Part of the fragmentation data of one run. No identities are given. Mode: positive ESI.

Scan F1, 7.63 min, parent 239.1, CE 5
93.5	100
239.1	86
100.0	68
58.8	54
54.0	46
173.5	46
212.8	46
220.4	44
193.5	41
57.8	40
164.1	40
164.4	38
64.0	37
234.9	37
239.1	35
177.0	31
54.8	30
53.5	29
213.4	29
225.0	28
80.6	27
134.2	26
79.1	24
126.3	24
215.1	24
58.5	23
149.8	23
220.3	23

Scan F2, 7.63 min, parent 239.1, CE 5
220.3	100
239.1	35
63.5	29
158.1	29
200.6	25
158.4	21
231.5	17
132.9	16
239.3	15

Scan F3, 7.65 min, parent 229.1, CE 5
182.7	100
58.4	43
66.1	38
212.7	35
211.0	26
182.3	25
192.7	24
186.7	24
86.4	21
63.4	20
215.6	20
66.5	18
72.6	17
122.1	17
211.9	17
127.9	15
206.5	15
221.0	14
229.1	14
52.4	14
88.0	13
171.5	13
226.3	11
70.9	10
136.9	10
149.8	10
89.9	9
115.9	8

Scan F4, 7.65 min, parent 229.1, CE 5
229.1	100
134.0	17
100.4	15
125.6	12
152.5	11
75.2	10
214.3	10
149.9	9
63.1	9
161.3	8
229.0	8
53.1	7

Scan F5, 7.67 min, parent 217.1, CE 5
135.3	100
149.0	62
90.9	62
63.4	60
108.9	57
113.0	48
74.5	45
142.5	43
58.6	39
91.9	39
207.3	39
76.6	38
130.9	35
104.8	34
51.3	33
55.7	33
200.2	33
152.5	31
217.1	27
186.5	27
66.3	24
165.5	23
57.7	21
121.7	21
212.3	21
111.0	18
191.1	17
130.9	16

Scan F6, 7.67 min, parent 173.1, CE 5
173.1	100
88.5	87
111.0	85
173.1	53
155.1	53
121.1	41
94.9	39
63.6	37
112.0	37
70.8	34

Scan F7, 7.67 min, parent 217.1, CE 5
190.5	100
217.1	67
136.9	52
127.1	41
59.8	36
83.0	36
149.9	33
165.6	31
163.0	28
173.1	26

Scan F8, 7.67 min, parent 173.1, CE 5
155.4	100
89.9	83
67.3	83
67.1	69
127.6	66
168.6	66
97.0	59
59.0	52
130.0	52
134.0	52
155.1	52

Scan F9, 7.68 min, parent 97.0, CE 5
65.5	100
76.9	47
81.5	45
91.4	36
77.4	28
58.0	22
86.1	22
77.0	21
81.6	19
61.5	18
69.4	17
89.4	16
75.2	16
55.7	16
52.8	14
78.2	12

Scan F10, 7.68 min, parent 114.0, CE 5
97.0	100
86.6	86

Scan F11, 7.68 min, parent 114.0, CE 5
72.9	100

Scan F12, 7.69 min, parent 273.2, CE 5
273.2	100
88.3	7
136.0	4
82.6	2
266.9	2
266.7	2
53.4	2
146.3	2
88.3	2
115.1	2
131.4	2
116.4	2
123.4	2
131.2	2
130.7	2
156.9	2
240.2	2
179.3	2
67.6	2
139.8	2
171.6	2
171.1	2
234.1	1
185.1	1
232.0	1
97.9	1
137.9	1
178.1	1

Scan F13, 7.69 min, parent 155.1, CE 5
85.1	100
101.1	82
114.0	79
113.9	70
98.3	67
72.9	53
98.3	53
77.8	52
109.0	50
109.1	48
139.9	48
108.6	43
78.0	42
148.8	38
114.9	35
114.0	32
130.7	32
59.0	27
59.0	27
71.8	25
108.0	25
131.1	25
155.1	25
82.8	23

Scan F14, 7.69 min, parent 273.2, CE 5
273.2	100
260.5	3
97.8	3
148.8	2
192.8	1
219.1	1
206.0	1
219.0	1
269.9	1
253.0	1
195.0	1
154.1	1
132.0	1
67.9	1
170.1	1
109.9	1

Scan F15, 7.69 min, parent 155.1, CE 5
111.8	100
153.4	52
114.0	48
117.9	46
104.5	40
140.0	40
155.1	40
155.1	40
97.9	31
71.1	29
114.0	21

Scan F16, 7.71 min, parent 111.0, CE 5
97.2	100
62.2	47
108.8	45
68.2	33
88.3	31
61.8	30
89.9	25
80.9	24
67.3	24
74.7	22
108.2	21
63.5	20
105.3	15
87.1	14
61.8	13
66.5	13
79.1	13
65.7	11
111.4	10
56.9	10
65.1	9

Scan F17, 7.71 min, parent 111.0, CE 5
60.7	100
98.2	81
78.5	59
56.2	56
68.6	53
111.0	50

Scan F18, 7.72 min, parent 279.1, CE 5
279.1	100
201.1	35
262.9	29
201.0	25
131.0	20
115.1	15
55.5	14
52.7	12
54.4	11
57.8	11
166.5	11
102.3	11
60.8	10
184.9	9
51.0	9
257.4	9
228.3	8
221.7	8
75.6	7
219.5	7
243.5	6
64.7	6
136.2	6
180.7	6
153.0	6
177.9	6
195.1	6
247.9	6

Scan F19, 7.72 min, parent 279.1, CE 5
279.1	100
201.0	58
227.7	19
264.7	10
279.2	9
161.6	8
222.9	8
215.5	7
95.2	6
263.6	6
266.0	6
261.5	6
276.2	6
135.1	6
175.7	5
253.0	5
249.2	5
271.3	5
279.1	5
173.1	4
176.2	4
201.5	4
53.6	4
95.3	4
246.2	4
256.5	4
101.0	4

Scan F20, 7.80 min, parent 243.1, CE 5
144.3	100
51.2	61
243.1	34
178.2	26
232.3	26
228.2	24
232.2	24
60.3	23
115.1	21
116.7	21
158.0	21
195.9	18
94.8	17
59.0	16
142.1	16
158.4	16
166.6	16
66.6	15
150.6	15
90.4	15
219.2	14
234.0	14
144.7	13
172.9	13
178.0	13
204.9	12
66.5	12
152.4	11

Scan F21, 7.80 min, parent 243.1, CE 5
243.1	100
60.8	31
94.1	30
190.0	25
103.9	24
107.1	24
207.9	16

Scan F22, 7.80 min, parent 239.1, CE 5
239.1	100
73.2	20
236.8	16
176.7	15
204.3	15
188.5	12
223.2	11
129.0	9
62.9	8
151.3	8
229.9	8
151.2	7
216.5	7
213.5	7
239.2	7
148.7	6
72.9	6
224.8	5

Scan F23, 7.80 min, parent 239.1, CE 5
239.1	100
181.8	35
210.9	17
149.4	16
193.4	16
71.5	15
73.6	13
79.1	13
180.1	11
197.1	9
224.8	9
195.0	8

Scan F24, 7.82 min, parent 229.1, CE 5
229.1	100
120.4	13
205.3	10
72.6	6
134.3	6
191.6	6
123.0	5
127.3	5
168.4	5
210.5	5
124.4	5
163.8	4
184.3	4
190.9	4
81.2	4
67.0	4
60.9	4
214.0	4
211.2	4
62.0	4
147.1	4
92.6	3
91.5	3
192.2	3
80.5	3
210.0	3
226.0	3
75.5	3

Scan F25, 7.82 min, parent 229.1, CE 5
229.1	100
187.2	13
188.0	10
83.5	9
54.3	8
224.7	7
229.2	7
188.8	6
213.1	4
88.6	4
174.9	4
60.1	3
168.9	3
172.3	3
57.8	3
76.8	3
186.9	3

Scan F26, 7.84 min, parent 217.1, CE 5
150.9	100
217.1	80
217.1	59
217.1	56
140.2	56
88.9	53
141.6	49
73.3	47
177.7	47
180.8	44
66.1	43
141.0	41
90.5	39
107.7	36
138.9	31
140.0	29
184.8	29
190.7	29
55.9	28
77.9	27
178.6	27
137.0	26
161.1	26
83.1	24
107.8	24
80.3	21
83.1	21

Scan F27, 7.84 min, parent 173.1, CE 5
173.1	100
75.1	58
127.9	56
73.8	40
71.1	35
173.1	29

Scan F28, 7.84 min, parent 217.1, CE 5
217.1	100
129.5	76
155.1	59
173.1	49
169.5	43
200.1	43
136.9	35
182.5	32
190.1	31
119.1	28
148.0	27
103.4	24
208.7	20
217.1	13

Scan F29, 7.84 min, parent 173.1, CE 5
111.0	100
173.1	76
60.5	70
89.1	58
127.1	56
92.9	53
101.0	37
83.0	33

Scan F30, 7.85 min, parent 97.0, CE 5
79.3	100
63.3	60
61.1	54
85.1	47
90.5	47
55.3	44
87.7	42
81.2	35
70.1	33
88.0	31
61.8	24
59.5	23

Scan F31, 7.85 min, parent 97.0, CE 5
70.0	100
55.4	43
93.8	40

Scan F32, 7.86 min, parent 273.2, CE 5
251.7	100
273.2	58
258.7	34
245.0	27
122.1	26
79.7	21
187.7	20
182.1	19
167.6	16
186.6	13
102.7	12
235.5	12
162.8	11
201.0	11
213.2	11
226.9	11
86.4	10
226.5	9
154.4	8
245.9	8
159.9	7
118.5	7
156.8	7
139.4	7
175.2	6
63.5	6
147.0	6
166.4	6

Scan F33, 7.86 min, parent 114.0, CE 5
114.0	100
50.3	46
85.8	43
85.4	41
50.4	38

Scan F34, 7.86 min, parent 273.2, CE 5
273.2	100
59.1	45
197.4	18
188.9	10
148.0	8
214.7	7
199.9	6
186.2	6
218.2	5
100.8	4
189.0	4

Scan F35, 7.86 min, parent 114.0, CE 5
86.1	100
114.0	85
107.2	58

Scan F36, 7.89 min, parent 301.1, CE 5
57.3	100
238.1	97
73.2	88
88.3	88
106.7	88
149.6	85
142.8	78
62.9	75
235.7	67
103.7	63
55.6	60
68.7	60
107.7	58
186.3	55
78.6	51
208.3	51
278.4	51
146.4	49
185.4	48
114.0	42
145.0	42
61.1	40
184.0	36
62.9	34
103.0	33
125.0	33
205.0	31
124.9	28

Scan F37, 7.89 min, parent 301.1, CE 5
127.4	100
287.2	12
139.4	9
296.5	8
268.1	8
63.4	7
140.6	7
301.1	7
127.4	7
183.1	6
248.3	6
298.5	6
186.6	6
260.9	6
271.4	6
285.2	6
221.0	6
97.6	5
177.3	5
250.4	5
54.2	5
74.0	5
194.9	5
291.6	5
196.1	5
64.0	5
115.6	5
248.1	5

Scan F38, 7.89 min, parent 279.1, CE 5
279.1	100
201.0	29
83.9	18
190.9	15
160.9	8
58.3	8
234.0	7
151.4	6
236.7	5
101.2	5
111.1	5
59.5	5
55.4	4
138.7	4
234.9	4
66.0	4
123.4	4
203.3	4
264.3	4
207.1	4
58.6	4
219.9	4
161.6	3
170.0	3
265.2	3
275.4	3
189.8	3
110.8	3

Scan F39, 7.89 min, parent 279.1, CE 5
279.1	100
201.0	30
267.6	26
171.0	16
202.1	16
279.1	14
173.5	14
159.7	9
112.4	9
85.1	8
157.5	8
90.9	7
138.7	6
173.1	6
279.1	6
175.2	5
199.9	5
196.1	4
215.2	4
201.4	3
88.2	3
243.8	3

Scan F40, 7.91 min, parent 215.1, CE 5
88.2	100
170.6	69
105.1	67
94.5	63
127.1	59
166.7	59
79.0	56
140.9	49
84.9	45
211.3	44
142.2	42
88.0	38
78.8	37
199.3	37
71.4	36
125.8	36
165.4	36
140.1	33
206.4	33
212.5	33
60.2	32
128.2	32
121.3	29
180.0	29
210.2	29
215.2	29
111.0	28
173.1	28

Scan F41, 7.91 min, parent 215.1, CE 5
108.2	100
62.1	90
155.1	80
109.4	70
174.3	68
81.5	60
52.3	50
193.9	50
173.0	48
156.1	46
85.1	44
69.1	42
188.5	40
170.9	36
104.8	30

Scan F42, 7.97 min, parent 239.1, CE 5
239.1	100
108.9	99
222.4	78
215.7	57
81.1	51
54.8	50
129.0	47
239.1	45
105.9	41
75.7	40
107.1	39
120.7	35
206.5	33
80.1	33
107.5	33
123.6	32
236.6	32
70.5	27
81.3	27
106.3	26
95.1	24
103.3	24
155.3	23
162.5	21
66.3	20
68.0	20
210.0	20
103.0	19

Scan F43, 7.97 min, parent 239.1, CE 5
239.1	100
168.8	91
182.9	89
54.1	74
132.7	72
77.6	63
103.9	41
159.0	39
195.0	39
112.1	37
159.7	37
225.1	35
58.3	33
183.3	33

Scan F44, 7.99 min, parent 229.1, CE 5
229.1	100
75.0	47
79.9	39
200.0	30
92.9	27
92.7	26
64.9	24
81.3	24
97.0	24
152.6	24
52.1	23
117.6	23
66.8	22
147.4	21
149.8	20
190.9	20
194.8	20
121.5	20
104.5	19
164.3	18
84.5	17
104.5	16
212.2	15
126.6	15
57.4	14
94.3	14
210.9	14
228.9	14

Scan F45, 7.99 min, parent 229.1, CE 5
229.1	100
51.9	30
168.2	28
155.8	27
185.8	27
149.0	22
184.9	22
191.9	17

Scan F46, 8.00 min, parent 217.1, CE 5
80.7	100
119.5	92
73.8	27
67.6	27
56.7	26
192.2	26
203.0	21
182.0	18
117.0	18
65.6	18
99.1	18
172.0	17
188.6	17
151.2	17
192.3	17
111.4	16
165.3	15
95.0	14
125.1	13
177.3	13
83.0	13
114.0	12
117.2	12
63.5	12
160.1	11
155.1	11
184.6	11
209.1	11

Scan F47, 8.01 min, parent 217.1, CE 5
217.1	100
211.3	76
104.1	57
132.0	50
57.8	47
72.3	43
176.9	43
208.4	33

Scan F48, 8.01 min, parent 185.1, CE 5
80.5	100
168.9	78
181.2	62
61.0	59
124.2	49
80.0	46
59.8	44
178.2	44
123.5	41
146.0	41
185.1	40
69.2	38
78.0	38
185.1	36
78.2	35
100.1	35
110.2	33
176.0	33
143.4	32
80.0	30
124.0	29
173.3	27
50.0	25
53.6	25
80.2	24
110.5	24
164.7	24
185.3	24

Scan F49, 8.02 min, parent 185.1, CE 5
185.1	100
169.2	37
174.3	34
117.0	29
178.7	26
179.4	25
109.7	21
171.1	21
133.1	15
181.5	13
174.6	12
85.0	11

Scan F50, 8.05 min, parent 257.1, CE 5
257.1	100
257.1	71
205.0	21
128.9	17
257.2	9

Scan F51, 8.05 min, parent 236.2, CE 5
236.2	100
236.1	56
133.1	42
181.1	33

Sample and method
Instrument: Waters SYNAPT G2-S
